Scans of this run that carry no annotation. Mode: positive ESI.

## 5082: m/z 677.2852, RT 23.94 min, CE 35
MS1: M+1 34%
> m/z 515.3030, intensità 100
> m/z 659.0811, intensità 75
> m/z 645.2111, intensità 72
> m/z 520.1834, intensità 36
> m/z 491.5699, intensità 17
> m/z 543.4727, intensità 17
> m/z 631.0838, intensità 16
> m/z 429.4030, intensità 16
> m/z 545.0432, intensità 16
> m/z 460.9885, intensità 15
> m/z 536.2109, intensità 14
> m/z 626.9893, intensità 14
> m/z 425.1572, intensità 14
> m/z 641.5190, intensità 13
> m/z 323.2643, intensità 11
> m/z 587.4506, intensità 10
> m/z 369.2859, intensità 10
> m/z 393.3865, intensità 9
> m/z 259.0786, intensità 9
> m/z 305.2446, intensità 9
> m/z 654.4957, intensità 8
> m/z 571.2361, intensità 8

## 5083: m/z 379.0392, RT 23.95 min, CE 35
> m/z 310.9662, intensità 100
> m/z 310.0055, intensità 32

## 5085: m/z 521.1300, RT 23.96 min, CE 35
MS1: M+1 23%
> m/z 273.0562, intensità 100
> m/z 502.9745, intensità 60
> m/z 315.0377, intensità 28
> m/z 381.1547, intensità 23
> m/z 484.9657, intensità 23
> m/z 297.1156, intensità 12
> m/z 339.1506, intensità 11
> m/z 195.0184, intensità 7
> m/z 383.0405, intensità 7
> m/z 369.0604, intensità 5
> m/z 399.0351, intensità 4
> m/z 466.9974, intensità 3
> m/z 365.0587, intensità 2

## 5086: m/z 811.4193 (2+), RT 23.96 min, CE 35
> m/z 736.8987, intensità 100
> m/z 680.5182, intensità 39
> m/z 1165.5200, intensità 15
> m/z 679.9086, intensità 12
> m/z 666.2012, intensità 11
> m/z 788.2814, intensità 11
> m/z 722.7736, intensità 10
> m/z 789.0868, intensità 9
> m/z 793.7011, intensità 7
> m/z 1222.5137, intensità 7
> m/z 1164.4985, intensità 6
> m/z 737.9045, intensità 6
> m/z 1166.5508, intensità 6
> m/z 728.2153, intensità 5
> m/z 666.8810, intensità 5
> m/z 1066.4253, intensità 5
> m/z 723.4174, intensità 4
> m/z 1065.3674, intensità 3
> m/z 681.3799, intensità 2
> m/z 1223.6864, intensità 2
> m/z 995.3963, intensità 2
> m/z 1221.4877, intensità 2

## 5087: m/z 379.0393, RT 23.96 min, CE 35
> m/z 311.0108, intensità 100
> m/z 310.0014, intensità 28

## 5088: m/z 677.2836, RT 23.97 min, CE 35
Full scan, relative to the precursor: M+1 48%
> m/z 515.2211, intensità 100
> m/z 659.1690, intensità 88
> m/z 645.1645, intensità 53
> m/z 641.2084, intensità 39
> m/z 520.2171, intensità 29
> m/z 462.1292, intensità 20
> m/z 595.6314, intensità 17
> m/z 505.5589, intensità 17
> m/z 627.0043, intensità 15
> m/z 305.2473, intensità 15
> m/z 488.0843, intensità 14
> m/z 496.8195, intensità 13
> m/z 594.9084, intensità 13
> m/z 597.7744, intensità 11
> m/z 395.3607, intensità 11
> m/z 574.5470, intensità 10
> m/z 417.3726, intensità 9
> m/z 601.1992, intensità 8
> m/z 660.2236, intensità 7
> m/z 553.3207, intensità 7
> m/z 502.3442, intensità 7
> m/z 290.3021, intensità 7

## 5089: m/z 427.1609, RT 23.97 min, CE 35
> m/z 408.9410, intensità 100
> m/z 410.7215, intensità 42
> m/z 307.1827, intensità 41
> m/z 221.2575, intensità 38
> m/z 398.0904, intensità 25
> m/z 378.3827, intensità 23
> m/z 193.0862, intensità 23
> m/z 366.0105, intensità 22
> m/z 298.2041, intensità 21
> m/z 360.7714, intensità 21
> m/z 388.7412, intensità 19
> m/z 353.4152, intensità 17
> m/z 264.1472, intensità 15
> m/z 338.6927, intensità 13
> m/z 326.1776, intensità 13
> m/z 382.1666, intensità 12
> m/z 385.0609, intensità 12
> m/z 371.2970, intensità 12
> m/z 400.4422, intensità 12
> m/z 381.3029, intensità 12
> m/z 179.0907, intensità 11
> m/z 324.1686, intensità 11

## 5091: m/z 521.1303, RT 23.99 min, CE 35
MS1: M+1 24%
> m/z 273.0882, intensità 100
> m/z 502.9781, intensità 63
> m/z 485.0805, intensità 23
> m/z 315.0232, intensità 23
> m/z 381.0648, intensità 18
> m/z 297.2313, intensità 15
> m/z 339.1040, intensità 11
> m/z 195.1176, intensità 8
> m/z 383.1835, intensità 6
> m/z 369.0901, intensità 3
> m/z 467.0975, intensità 3
> m/z 363.1688, intensità 3
> m/z 153.0547, intensità 2
> m/z 365.1028, intensità 2

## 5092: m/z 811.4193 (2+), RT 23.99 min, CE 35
> m/z 736.7736, intensità 100
> m/z 680.2413, intensità 52
> m/z 737.5765, intensità 40
> m/z 1165.5576, intensità 23
> m/z 680.9973, intensità 20
> m/z 788.3344, intensità 15
> m/z 666.2213, intensità 13
> m/z 722.8071, intensità 12
> m/z 1222.5747, intensità 11
> m/z 1164.5388, intensità 11
> m/z 793.6012, intensità 9
> m/z 728.2183, intensità 8
> m/z 723.4545, intensità 6
> m/z 1066.4927, intensità 6
> m/z 1166.5667, intensità 6
> m/z 788.9355, intensità 6
> m/z 1221.5537, intensità 5
> m/z 995.4939, intensità 5
> m/z 802.2933, intensità 5
> m/z 1065.4470, intensità 4
> m/z 667.0242, intensità 4
> m/z 794.3664, intensità 3

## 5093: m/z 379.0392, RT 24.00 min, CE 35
> m/z 310.9797, intensità 100
> m/z 309.9499, intensità 33

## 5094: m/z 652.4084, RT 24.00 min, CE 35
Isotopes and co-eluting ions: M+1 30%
> m/z 592.4311, intensità 100
> m/z 412.4170, intensità 8
> m/z 430.4510, intensità 6
> m/z 472.3523, intensità 4
> m/z 490.4707, intensità 3
> m/z 634.4843, intensità 2

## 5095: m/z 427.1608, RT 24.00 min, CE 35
> m/z 409.1204, intensità 100
> m/z 417.8122, intensità 75
> m/z 366.3071, intensità 65
> m/z 391.1916, intensità 61
> m/z 408.3844, intensità 60
> m/z 370.9356, intensità 47
> m/z 307.0475, intensità 38
> m/z 394.0783, intensità 35
> m/z 337.0876, intensità 32
> m/z 344.3207, intensità 31
> m/z 315.2842, intensità 29
> m/z 331.3845, intensità 27
> m/z 207.1324, intensità 21
> m/z 383.3672, intensità 21
> m/z 294.7639, intensità 21
> m/z 217.1154, intensità 20
> m/z 264.2171, intensità 19
> m/z 121.1258, intensità 18
> m/z 318.9410, intensità 17
> m/z 373.7355, intensità 17
> m/z 401.2492, intensità 16
> m/z 416.4085, intensità 12

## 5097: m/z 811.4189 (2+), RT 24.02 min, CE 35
> m/z 736.9867, intensità 100
> m/z 680.5425, intensità 40
> m/z 1165.4889, intensità 18
> m/z 788.3263, intensità 17
> m/z 722.9155, intensità 16
> m/z 793.7037, intensità 14
> m/z 679.9295, intensità 12
> m/z 736.3435, intensità 11
> m/z 666.4568, intensità 11
> m/z 1222.6056, intensità 9
> m/z 1164.4948, intensità 8
> m/z 1066.4470, intensità 7
> m/z 789.0820, intensità 7
> m/z 727.9274, intensità 6
> m/z 1166.6057, intensità 5
> m/z 737.9332, intensità 5
> m/z 1223.7070, intensità 4
> m/z 681.5981, intensità 3
> m/z 995.5858, intensità 3
> m/z 665.6296, intensità 3
> m/z 802.3065, intensità 3
> m/z 728.7415, intensità 3

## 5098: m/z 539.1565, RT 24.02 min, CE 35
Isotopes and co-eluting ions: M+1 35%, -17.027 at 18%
> m/z 521.0084, intensità 100
> m/z 315.0735, intensità 43
> m/z 273.0903, intensità 34
> m/z 381.1422, intensità 27
> m/z 503.0918, intensità 18
> m/z 297.2109, intensità 15
> m/z 339.1326, intensità 14
> m/z 195.0880, intensità 14
> m/z 249.1327, intensità 13
> m/z 363.1078, intensità 13
> m/z 484.9824, intensità 11
> m/z 267.0469, intensità 9
> m/z 401.1918, intensità 6
> m/z 399.0731, intensità 5

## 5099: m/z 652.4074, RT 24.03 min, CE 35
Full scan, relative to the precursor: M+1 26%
> m/z 592.3875, intensità 100
> m/z 412.4077, intensità 7
> m/z 430.4031, intensità 6
> m/z 472.3544, intensità 4
> m/z 490.3758, intensità 2
> m/z 634.4158, intensità 2

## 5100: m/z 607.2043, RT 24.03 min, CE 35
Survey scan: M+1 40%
> m/z 395.2493, intensità 100
> m/z 273.1104, intensità 29
> m/z 589.0968, intensità 20
> m/z 363.1860, intensità 9
> m/z 570.9943, intensità 7
> m/z 396.3734, intensità 7
> m/z 315.0730, intensità 3
> m/z 380.9783, intensità 3
> m/z 553.2516, intensità 3
> m/z 575.3029, intensità 3
> m/z 417.1437, intensità 2
> m/z 194.9750, intensità 2

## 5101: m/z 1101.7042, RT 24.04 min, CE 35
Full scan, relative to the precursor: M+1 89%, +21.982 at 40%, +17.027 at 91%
> m/z 666.3903, intensità 100
> m/z 665.3149, intensità 59
> m/z 1084.4727, intensità 50
> m/z 1044.3961, intensità 30
> m/z 648.3399, intensità 27
> m/z 647.2133, intensità 23
> m/z 486.3317, intensità 22
> m/z 892.2689, intensità 15
> m/z 485.3732, intensità 14
> m/z 893.3042, intensità 10
> m/z 835.4299, intensità 8
> m/z 971.3398, intensità 8
> m/z 989.3944, intensità 7
> m/z 514.3184, intensità 6
> m/z 608.5007, intensità 6
> m/z 637.4162, intensità 6
> m/z 339.0363, intensità 5
> m/z 988.4708, intensità 5
> m/z 536.1268, intensità 4
> m/z 1087.4485, intensità 4
> m/z 922.4630, intensità 4
> m/z 487.2563, intensità 4

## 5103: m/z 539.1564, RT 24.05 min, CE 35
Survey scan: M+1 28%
> m/z 521.0341, intensità 100
> m/z 315.0983, intensità 42
> m/z 273.0919, intensità 36
> m/z 381.1067, intensità 30
> m/z 339.0860, intensità 17
> m/z 297.0934, intensità 16
> m/z 363.1288, intensità 15
> m/z 485.0566, intensità 13
> m/z 249.1615, intensità 12
> m/z 195.0175, intensità 12
> m/z 503.1826, intensità 10
> m/z 266.9634, intensità 7
> m/z 401.0496, intensità 6
> m/z 502.5351, intensità 4
> m/z 399.1391, intensità 4

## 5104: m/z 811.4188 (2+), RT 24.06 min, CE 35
> m/z 736.9490, intensità 100
> m/z 680.5379, intensità 47
> m/z 1165.5591, intensità 16
> m/z 788.3579, intensità 13
> m/z 722.7657, intensità 9
> m/z 788.9660, intensità 7
> m/z 1164.5647, intensità 7
> m/z 1222.5806, intensità 7
> m/z 666.5276, intensità 7
> m/z 679.8345, intensità 7
> m/z 1166.6046, intensità 6
> m/z 1066.4877, intensità 6
> m/z 793.9250, intensità 5
> m/z 728.0645, intensità 5
> m/z 1065.4240, intensità 4
> m/z 802.1369, intensità 4
> m/z 793.2696, intensità 4
> m/z 737.9856, intensità 4
> m/z 665.9000, intensità 3
> m/z 723.4246, intensità 3
> m/z 995.5046, intensità 3
> m/z 1221.6613, intensità 3

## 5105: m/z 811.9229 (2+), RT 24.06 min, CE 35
> m/z 737.3654, intensità 100
> m/z 680.9224, intensità 55
> m/z 736.6431, intensità 34
> m/z 788.9443, intensità 32
> m/z 680.1830, intensità 27
> m/z 738.1215, intensità 20
> m/z 1166.5251, intensità 19
> m/z 723.2129, intensità 15
> m/z 666.9193, intensità 15
> m/z 794.1491, intensità 13
> m/z 1165.4463, intensità 12
> m/z 728.6096, intensità 8
> m/z 1067.4855, intensità 8
> m/z 1164.4904, intensità 7
> m/z 1223.5675, intensità 7
> m/z 666.1514, intensità 7
> m/z 1066.4189, intensità 6
> m/z 1222.5872, intensità 5
> m/z 995.4565, intensità 4
> m/z 308.1990, intensità 3
> m/z 802.3430, intensità 3
> m/z 996.4983, intensità 3

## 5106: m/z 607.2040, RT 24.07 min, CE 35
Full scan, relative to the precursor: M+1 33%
> m/z 395.2247, intensità 100
> m/z 589.1596, intensità 11
> m/z 273.2126, intensità 10
> m/z 363.3258, intensità 8
> m/z 396.2867, intensità 5
> m/z 571.0708, intensità 3
> m/z 575.4539, intensità 3

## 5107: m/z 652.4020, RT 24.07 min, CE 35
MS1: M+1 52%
> m/z 592.4262, intensità 100
> m/z 430.3271, intensità 7
> m/z 412.4169, intensità 6
> m/z 472.3137, intensità 4
> m/z 634.2534, intensità 3
> m/z 490.2801, intensità 2

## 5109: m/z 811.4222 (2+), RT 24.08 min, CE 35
> m/z 736.7409, intensità 100
> m/z 680.1879, intensità 45
> m/z 737.4921, intensità 30
> m/z 788.5683, intensità 22
> m/z 680.9261, intensità 20
> m/z 1165.5806, intensità 16
> m/z 722.8168, intensità 13
> m/z 666.1672, intensità 13
> m/z 1222.5208, intensità 9
> m/z 794.0515, intensità 8
> m/z 1164.5021, intensità 8
> m/z 728.5241, intensità 7
> m/z 1066.5171, intensità 7
> m/z 723.5878, intensità 6
> m/z 1166.5453, intensità 6
> m/z 1065.3800, intensità 5
> m/z 793.3234, intensità 5
> m/z 666.8799, intensità 4
> m/z 995.3452, intensità 4
> m/z 727.9219, intensità 3
> m/z 1221.5732, intensità 3
> m/z 801.8447, intensità 3

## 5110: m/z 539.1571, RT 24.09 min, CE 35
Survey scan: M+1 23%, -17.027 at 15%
> m/z 521.0085, intensità 100
> m/z 315.1586, intensità 47
> m/z 381.1801, intensità 31
> m/z 273.1205, intensità 30
> m/z 195.0792, intensità 17
> m/z 503.0277, intensità 16
> m/z 339.1899, intensità 15
> m/z 249.0967, intensità 14
> m/z 297.1069, intensità 14
> m/z 485.1171, intensità 13
> m/z 363.0676, intensità 13
> m/z 401.1609, intensità 8
> m/z 267.1005, intensità 7
> m/z 399.0793, intensità 4

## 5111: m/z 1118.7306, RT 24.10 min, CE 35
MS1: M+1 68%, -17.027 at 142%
> m/z 956.3943, intensità 100
> m/z 922.4512, intensità 89
> m/z 1074.4629, intensità 89
> m/z 1100.1346, intensità 81
> m/z 760.1617, intensità 48
> m/z 608.2207, intensità 48
> m/z 776.3384, intensità 42
> m/z 1100.9667, intensità 41
> m/z 1082.2948, intensità 40
> m/z 1086.3645, intensità 39
> m/z 937.8447, intensità 36
> m/z 552.4417, intensità 30
> m/z 717.9755, intensità 29
> m/z 923.4259, intensità 23
> m/z 908.3712, intensità 22
> m/z 762.4299, intensità 22
> m/z 916.5157, intensità 22
> m/z 617.1437, intensità 20
> m/z 1067.8843, intensità 20
> m/z 646.3333, intensità 19
> m/z 864.4889, intensità 16
> m/z 795.2835, intensità 9

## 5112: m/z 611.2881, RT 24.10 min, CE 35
> m/z 450.2311, intensità 100
> m/z 399.2646, intensità 79
> m/z 398.2344, intensità 67
> m/z 449.2176, intensità 66
> m/z 579.3782, intensità 44
> m/z 397.2185, intensità 34
> m/z 448.1570, intensità 17
> m/z 195.0730, intensità 13
> m/z 367.2505, intensità 13
> m/z 369.2541, intensità 10
> m/z 366.2433, intensità 10
> m/z 196.1655, intensità 10
> m/z 437.2232, intensità 10
> m/z 438.2527, intensità 9
> m/z 593.2936, intensità 9
> m/z 370.1924, intensità 9
> m/z 236.1579, intensità 8
> m/z 237.2402, intensità 5
> m/z 368.2888, intensità 5
> m/z 594.2164, intensità 4
> m/z 578.2699, intensità 4
> m/z 238.2117, intensità 4

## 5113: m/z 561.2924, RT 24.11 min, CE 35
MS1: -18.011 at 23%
> m/z 543.2208, intensità 100
> m/z 474.2814, intensità 74
> m/z 399.3258, intensità 25
> m/z 512.1558, intensità 24
> m/z 545.7864, intensità 21
> m/z 517.1143, intensità 20
> m/z 251.0725, intensità 20
> m/z 462.2414, intensità 18
> m/z 300.6951, intensità 17
> m/z 530.4977, intensità 17
> m/z 533.4526, intensità 17
> m/z 361.0201, intensità 16
> m/z 418.8087, intensità 15
> m/z 428.4337, intensità 15
> m/z 465.0617, intensità 15
> m/z 432.4166, intensità 14
> m/z 374.3306, intensità 13
> m/z 354.3038, intensità 13
> m/z 549.9572, intensità 12
> m/z 499.1739, intensità 12
> m/z 525.3486, intensità 12
> m/z 463.4336, intensità 11

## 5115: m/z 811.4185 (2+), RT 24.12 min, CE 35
> m/z 736.8069, intensità 100
> m/z 680.2116, intensità 49
> m/z 788.5266, intensità 23
> m/z 737.5396, intensità 22
> m/z 1165.4750, intensità 16
> m/z 680.9832, intensità 15
> m/z 666.4539, intensità 13
> m/z 722.7912, intensità 10
> m/z 1222.6562, intensità 9
> m/z 728.1532, intensità 9
> m/z 1164.5562, intensità 8
> m/z 1066.5573, intensità 8
> m/z 793.3257, intensità 6
> m/z 794.1813, intensità 6
> m/z 1166.4280, intensità 4
> m/z 994.3958, intensità 4
> m/z 723.4841, intensità 3
> m/z 1065.4885, intensità 3
> m/z 671.4719, intensità 3
> m/z 995.4583, intensità 3
> m/z 802.2806, intensità 3
> m/z 1221.7021, intensità 3

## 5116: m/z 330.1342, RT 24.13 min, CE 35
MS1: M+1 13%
> m/z 177.0821, intensità 100
> m/z 145.0481, intensità 5
> m/z 163.1239, intensità 4
> m/z 168.1436, intensità 2

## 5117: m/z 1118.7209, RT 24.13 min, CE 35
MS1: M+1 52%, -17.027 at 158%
> m/z 778.7172, intensità 100
> m/z 956.3711, intensità 50
> m/z 794.3287, intensità 46
> m/z 1100.4170, intensità 39
> m/z 902.6664, intensità 30
> m/z 1029.0969, intensità 27
> m/z 916.3700, intensità 23
> m/z 1086.3530, intensità 20
> m/z 970.4661, intensità 19
> m/z 776.2321, intensità 18
> m/z 1019.5757, intensità 18
> m/z 938.5458, intensità 17
> m/z 1042.2535, intensità 14
> m/z 348.1953, intensità 12
> m/z 627.3632, intensità 8
> m/z 775.2630, intensità 7
> m/z 485.9736, intensità 6
> m/z 852.4810, intensità 5

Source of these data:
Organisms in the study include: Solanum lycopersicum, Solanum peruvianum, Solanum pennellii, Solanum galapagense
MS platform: LTQ-FT (Thermo Fisher Scientific)
This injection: organism: Solanum pimpinellifolium; cultivar: LA1589; tissue: fruit
Project: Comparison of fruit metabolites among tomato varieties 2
